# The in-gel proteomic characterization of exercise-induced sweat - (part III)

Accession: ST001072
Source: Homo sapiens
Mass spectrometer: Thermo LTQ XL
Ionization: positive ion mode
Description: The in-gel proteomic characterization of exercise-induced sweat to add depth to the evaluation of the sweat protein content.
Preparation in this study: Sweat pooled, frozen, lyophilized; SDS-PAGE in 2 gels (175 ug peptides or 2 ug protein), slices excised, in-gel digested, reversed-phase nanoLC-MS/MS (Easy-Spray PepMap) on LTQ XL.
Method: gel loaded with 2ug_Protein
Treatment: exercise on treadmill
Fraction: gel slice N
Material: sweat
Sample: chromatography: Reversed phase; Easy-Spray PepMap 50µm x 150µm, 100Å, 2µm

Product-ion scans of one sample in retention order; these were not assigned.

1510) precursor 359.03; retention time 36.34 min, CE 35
+++, above 50% of base peak:
341.07
++, 10-50%:
147.15 / 212.04 / 269.04 / 270.06 / 271.10 / 340.32 / 358.88
+, below 10%:
130.13 / 245.06 / 268.03 / 288.05 / 327.04 / 342.17

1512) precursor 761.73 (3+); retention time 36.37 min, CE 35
+++, above 50% of base peak:
750.27 / 1069.32
++, 10-50%:
596.43 / 605.56 / 653.20 / 662.08 / 744.49 / 961.66 / 1004.15 / 1012.81 / 1051.81 / 1060.45 / 1061.18 / 1074.67

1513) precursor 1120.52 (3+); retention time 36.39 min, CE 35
+++, above 50% of base peak:
1099.78 / 1144.75
++, 10-50%:
571.45 / 658.45 / 1026.96 / 1145.79 / 1235.48 / 1307.86 / 1308.86 / 1351.70 / 1395.47 / 1436.82 / 1543.37 / 1593.82

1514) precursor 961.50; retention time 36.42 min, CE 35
+++, above 50% of base peak:
617.55 / 667.43 / 685.35 / 702.43 / 846.57 / 944.66
++, 10-50%:
458.14 / 554.20 / 572.39 / 589.39 / 684.47 / 798.43 / 815.47 / 943.44

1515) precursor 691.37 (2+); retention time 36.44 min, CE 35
+++, above 50% of base peak:
575.47 / 577.97 / 609.90 / 618.84 / 673.27 / 682.38
++, 10-50%:
480.34 / 579.46 / 668.48 / 672.42 / 674.18 / 921.61 / 1034.80 / 1149.73

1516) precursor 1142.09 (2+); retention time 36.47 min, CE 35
+++, above 50% of base peak:
846.56 / 910.23 / 1106.59 / 1115.10 / 1120.57 / 1123.69 / 1124.73 / 1127.34 / 1437.73 / 1801.47 / 1819.04 / 1820.10
++, 10-50%:
1110.71 / 1802.58

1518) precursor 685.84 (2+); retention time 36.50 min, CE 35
+++, above 50% of base peak:
574.79 / 667.94 / 677.02
++, 10-50%:
563.88 / 578.31 / 609.48 / 618.38 / 658.79 / 667.25 / 902.50 / 989.55 / 1015.62 / 1033.67 / 1130.73

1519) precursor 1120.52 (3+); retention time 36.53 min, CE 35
+++, above 50% of base peak:
1099.84 / 1144.82
++, 10-50%:
571.52 / 658.49 / 1018.27 / 1027.00 / 1027.73 / 1145.82 / 1307.83 / 1308.82 / 1352.38 / 1386.54 / 1395.30 / 1543.02

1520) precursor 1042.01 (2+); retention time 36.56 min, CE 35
+++, above 50% of base peak:
878.45 / 988.82 / 991.56 / 997.61 / 1120.59
++, 10-50%:
905.04 / 962.05 / 963.41 / 1092.59 / 1205.53 / 1420.70 / 1548.75 / 1696.00 / 1809.03

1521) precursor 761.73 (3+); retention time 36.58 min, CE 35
+++, above 50% of base peak:
750.22 / 1069.00 / 1069.69
++, 10-50%:
605.60 / 652.97 / 653.75 / 744.37 / 961.67 / 977.67 / 1003.84 / 1013.13 / 1060.03 / 1060.79 / 1074.74

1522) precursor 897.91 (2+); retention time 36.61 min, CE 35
+++, above 50% of base peak:
777.58
++, 10-50%:
447.41 / 633.48 / 690.49 / 879.54 / 880.31 / 1000.52 / 1018.41 / 1087.48 / 1330.55
+, below 10%:
774.28 / 798.38 / 1003.85 / 1348.62

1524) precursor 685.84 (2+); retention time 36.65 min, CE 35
+++, above 50% of base peak:
667.92 / 677.05
++, 10-50%:
563.73 / 574.97 / 578.24 / 609.37 / 618.37 / 658.88 / 667.16 / 902.69 / 989.59 / 1015.52 / 1033.56 / 1130.63

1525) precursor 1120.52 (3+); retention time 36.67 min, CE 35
+++, above 50% of base peak:
1099.67 / 1144.72
++, 10-50%:
1007.58 / 1027.07 / 1090.77 / 1102.72 / 1145.85 / 1307.85 / 1308.95 / 1352.03 / 1395.42 / 1507.98 / 1542.99 / 1593.67

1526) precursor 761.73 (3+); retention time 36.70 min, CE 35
+++, above 50% of base peak:
750.23 / 1069.31
++, 10-50%:
596.65 / 605.57 / 653.57 / 710.80 / 741.25 / 743.38 / 744.47 / 961.60 / 1003.89 / 1012.61 / 1060.40 / 1074.59

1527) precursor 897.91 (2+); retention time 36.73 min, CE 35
+++, above 50% of base peak:
777.45
++, 10-50%:
447.25 / 633.39 / 690.40 / 774.35 / 869.33 / 879.48 / 880.33 / 1000.39 / 1018.73 / 1087.46 / 1330.57 / 1348.67
+, below 10%:
1003.79

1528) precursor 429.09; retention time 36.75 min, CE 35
+++, above 50% of base peak:
341.04
++, 10-50%:
358.60
+, below 10%:
208.96 / 318.98 / 343.08 / 357.44 / 368.86 / 383.15 / 392.91 / 408.20 / 410.27 / 411.05 / 412.22

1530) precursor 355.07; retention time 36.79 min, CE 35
+++, above 50% of base peak:
266.96
++, 10-50%:
284.87
+, below 10%:
269.07 / 336.27 / 337.08 / 338.10 / 339.15

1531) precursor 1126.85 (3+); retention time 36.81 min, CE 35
+++, above 50% of base peak:
1108.89
++, 10-50%:
571.54 / 658.51 / 1036.77 / 1100.02 / 1107.90 / 1109.76 / 1144.76 / 1145.86 / 1307.81 / 1361.21 / 1502.52 / 1552.23 / 1602.95

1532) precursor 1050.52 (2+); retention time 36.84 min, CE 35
+++, above 50% of base peak:
875.56 / 893.56 / 1032.73
++, 10-50%:
918.27 / 926.64 / 935.34 / 1001.13 / 1006.57 / 1019.35 / 1031.62 / 1189.62 / 1190.59 / 1207.60 / 1676.95

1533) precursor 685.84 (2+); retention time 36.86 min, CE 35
+++, above 50% of base peak:
667.38 / 668.08 / 676.85
++, 10-50%:
563.93 / 571.30 / 574.95 / 609.41 / 618.43 / 649.70 / 658.98 / 675.93 / 902.69 / 1033.68 / 1130.72

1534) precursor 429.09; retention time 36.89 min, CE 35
+++, above 50% of base peak:
341.07
+, below 10%:
208.92 / 318.91 / 357.78 / 358.70 / 383.17 / 393.07 / 409.18 / 410.18 / 411.08

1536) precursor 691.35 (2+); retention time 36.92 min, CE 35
+++, above 50% of base peak:
589.46 / 605.37 / 673.71 / 1073.74
++, 10-50%:
563.85 / 607.35 / 632.99 / 682.35 / 776.56 / 831.62 / 949.60 / 960.68 / 1062.70 / 1186.86

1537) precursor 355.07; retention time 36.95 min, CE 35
+++, above 50% of base peak:
267.03
++, 10-50%:
284.94
+, below 10%:
269.05 / 336.06 / 336.97 / 339.11

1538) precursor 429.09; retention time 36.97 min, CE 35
+++, above 50% of base peak:
341.05
+, below 10%:
208.99 / 318.91 / 324.97 / 357.80 / 358.65 / 387.76 / 393.24 / 409.16 / 410.32 / 411.09

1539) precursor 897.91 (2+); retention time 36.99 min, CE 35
+++, above 50% of base peak:
777.48
++, 10-50%:
447.30 / 633.41 / 690.43 / 774.36 / 880.36 / 1000.50 / 1003.71 / 1018.40 / 1087.40 / 1105.51 / 1330.66
+, below 10%:
982.37 / 1348.69

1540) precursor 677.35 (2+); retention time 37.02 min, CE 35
+++, above 50% of base peak:
564.12 / 575.36 / 658.78
++, 10-50%:
554.87 / 579.24 / 610.12 / 618.83 / 652.54 / 655.89 / 659.48 / 660.37 / 668.54 / 989.71 / 1034.70

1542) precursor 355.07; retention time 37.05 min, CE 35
+++, above 50% of base peak:
266.98
++, 10-50%:
285.01
+, below 10%:
269.18 / 298.16 / 336.11 / 337.02 / 339.22

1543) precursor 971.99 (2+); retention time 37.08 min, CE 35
+++, above 50% of base peak:
555.43 / 595.21 / 708.45 / 878.52 / 897.02 / 905.48 / 906.28 / 1388.70 / 1681.73
++, 10-50%:
697.56 / 726.45 / 848.89 / 867.64 / 1121.77

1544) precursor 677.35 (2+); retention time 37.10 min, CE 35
+++, above 50% of base peak:
564.07 / 575.37 / 659.10
++, 10-50%:
563.17 / 580.53 / 618.77 / 656.10 / 658.10 / 660.18 / 667.69 / 874.56 / 921.55 / 989.61 / 1034.61

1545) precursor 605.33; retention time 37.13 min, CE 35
+++, above 50% of base peak:
375.42 / 561.29 / 587.24
++, 10-50%:
491.13 / 543.31 / 546.13 / 558.85 / 569.02 / 582.54 / 586.48 / 587.89 / 588.54 / 595.67 / 596.50
